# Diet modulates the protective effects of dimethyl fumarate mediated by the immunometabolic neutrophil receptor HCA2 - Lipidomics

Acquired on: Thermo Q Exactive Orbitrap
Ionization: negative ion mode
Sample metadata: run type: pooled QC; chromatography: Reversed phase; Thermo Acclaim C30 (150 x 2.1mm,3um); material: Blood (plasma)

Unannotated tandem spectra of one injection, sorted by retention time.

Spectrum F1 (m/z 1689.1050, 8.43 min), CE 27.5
S above 20% of base peak: 137.006 137.723 138.330 230.930 246.168 284.774 616.708 687.549 907.242

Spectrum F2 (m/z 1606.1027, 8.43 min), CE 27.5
S above 20% of base peak: 110.937 143.537 151.163 175.783 191.519 255.233 277.216 381.458 385.028 578.698 740.529 757.631 1381.095 1403.659

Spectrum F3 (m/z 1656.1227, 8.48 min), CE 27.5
W below 5%: 462.305
M 5-20%: 168.044 229.197 256.237 284.247 480.310 481.315
S above 20% of base peak: 255.234 283.243 327.233 328.237 790.539 791.542

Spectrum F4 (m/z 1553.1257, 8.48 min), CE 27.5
W below 5%: 255.233 790.544
M 5-20%: 168.044 327.233
S above 20% of base peak: 687.546

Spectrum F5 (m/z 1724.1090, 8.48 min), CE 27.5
S above 20% of base peak: 163.325 171.523 178.505 204.531 322.752 327.234 436.480 456.636 1040.136 1110.766

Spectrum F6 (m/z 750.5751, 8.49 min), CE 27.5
W below 5%: 78.959 452.277 689.546
M 5-20%: 168.044
S above 20% of base peak: 227.202 255.233 690.558

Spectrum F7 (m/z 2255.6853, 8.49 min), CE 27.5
W below 5%: 1316.292 1481.514 2208.631
M 5-20%: 168.044 688.553 790.536
S above 20% of base peak: 687.547

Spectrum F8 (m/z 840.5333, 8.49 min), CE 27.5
M 5-20%: 125.949 175.796 277.217 349.398 358.233 750.817
S above 20% of base peak: 91.972 91.978 255.233 283.244 327.235 480.302 630.532

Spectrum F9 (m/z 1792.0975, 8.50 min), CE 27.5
S above 20% of base peak: 124.390 183.023 215.213 243.107 303.533 474.899 779.378

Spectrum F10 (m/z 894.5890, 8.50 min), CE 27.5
M 5-20%: 147.961 736.165
S above 20% of base peak: 89.025 91.975 112.987

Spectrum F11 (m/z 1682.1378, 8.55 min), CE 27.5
M 5-20%: 328.236 480.311 506.326 643.695 790.545 817.565 1077.917 1112.000 1199.343 1316.919
S above 20% of base peak: 255.234 281.249 283.241 327.233

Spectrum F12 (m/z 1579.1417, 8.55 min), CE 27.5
W below 5%: 327.233 1207.613 1260.515 1528.580
M 5-20%: 168.044 1283.506
S above 20% of base peak: 687.546

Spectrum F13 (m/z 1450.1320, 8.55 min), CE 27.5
M 5-20%: 168.044 435.753 1108.941
S above 20% of base peak: 687.545

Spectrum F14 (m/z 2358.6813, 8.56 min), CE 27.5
M 5-20%: 190.612 201.891 225.276 244.648 245.693 255.234 260.355 358.284 486.739 688.555 966.149 1128.825 1893.746
S above 20% of base peak: 687.545

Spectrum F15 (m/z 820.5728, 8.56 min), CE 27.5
M 5-20%: 280.017
S above 20% of base peak: 91.976 255.233 271.227 281.249 297.244 611.799 741.021

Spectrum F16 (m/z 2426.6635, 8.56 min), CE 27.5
S above 20% of base peak: 168.624 183.722 283.480 294.152 687.545 830.186 986.938 1629.710

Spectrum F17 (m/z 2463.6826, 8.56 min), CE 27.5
S above 20% of base peak: 232.894 282.731 283.243 327.233 375.232 464.664 478.401 719.759 989.409

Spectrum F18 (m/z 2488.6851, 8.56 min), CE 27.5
S above 20% of base peak: 205.626 275.178 327.233 341.132 420.803 578.131 722.615 2079.832 2228.645

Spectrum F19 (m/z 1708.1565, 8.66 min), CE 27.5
S above 20% of base peak: 121.159 140.466 150.543 177.776 384.037 494.237 552.977 601.208 729.784 798.922 973.387 1297.168

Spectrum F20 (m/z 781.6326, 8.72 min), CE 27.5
M 5-20%: 67.969 78.960 101.089 208.053 357.206 396.058 554.377
S above 20% of base peak: 91.975 168.045 721.611

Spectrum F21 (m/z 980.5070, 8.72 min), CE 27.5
S above 20% of base peak: 84.007 91.977 112.987 497.535 589.006

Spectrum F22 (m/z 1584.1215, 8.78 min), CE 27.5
M 5-20%: 256.234 480.313 767.541 1246.629
S above 20% of base peak: 253.218 254.221 255.233 279.234 281.249 282.252 303.234 304.238 742.545 766.543

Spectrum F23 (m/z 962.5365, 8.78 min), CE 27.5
M 5-20%: 396.742
S above 20% of base peak: 91.972 91.979 112.987

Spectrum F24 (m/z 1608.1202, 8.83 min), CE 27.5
M 5-20%: 259.243 480.310
S above 20% of base peak: 255.233 303.233 766.540

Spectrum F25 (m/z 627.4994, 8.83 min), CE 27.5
W below 5%: 59.036 160.856 179.010 408.673
M 5-20%: 424.486
S above 20% of base peak: 91.975 627.500

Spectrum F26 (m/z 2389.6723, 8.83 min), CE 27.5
M 5-20%: 259.243 304.237 480.310 767.545
S above 20% of base peak: 255.233 303.233 766.541

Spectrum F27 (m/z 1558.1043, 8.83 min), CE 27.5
M 5-20%: 168.044 281.249 303.199 480.310 715.573 783.243 919.684 1339.596 1385.481
S above 20% of base peak: 253.218 255.233 303.233 716.526 766.536

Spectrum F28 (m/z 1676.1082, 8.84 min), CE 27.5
M 5-20%: 125.317 152.136 169.749
S above 20% of base peak: 255.234 303.234 310.488 354.094 623.230 766.545

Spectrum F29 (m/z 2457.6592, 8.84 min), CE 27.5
M 5-20%: 253.684
S above 20% of base peak: 255.234 294.846 303.234 308.313 539.248 766.545 1817.440

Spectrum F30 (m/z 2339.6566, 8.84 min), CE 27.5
M 5-20%: 175.771 248.242 251.333 281.248 480.314 1006.551 1122.656 1220.929 1614.790
S above 20% of base peak: 253.218 255.233 303.232 716.522 766.539
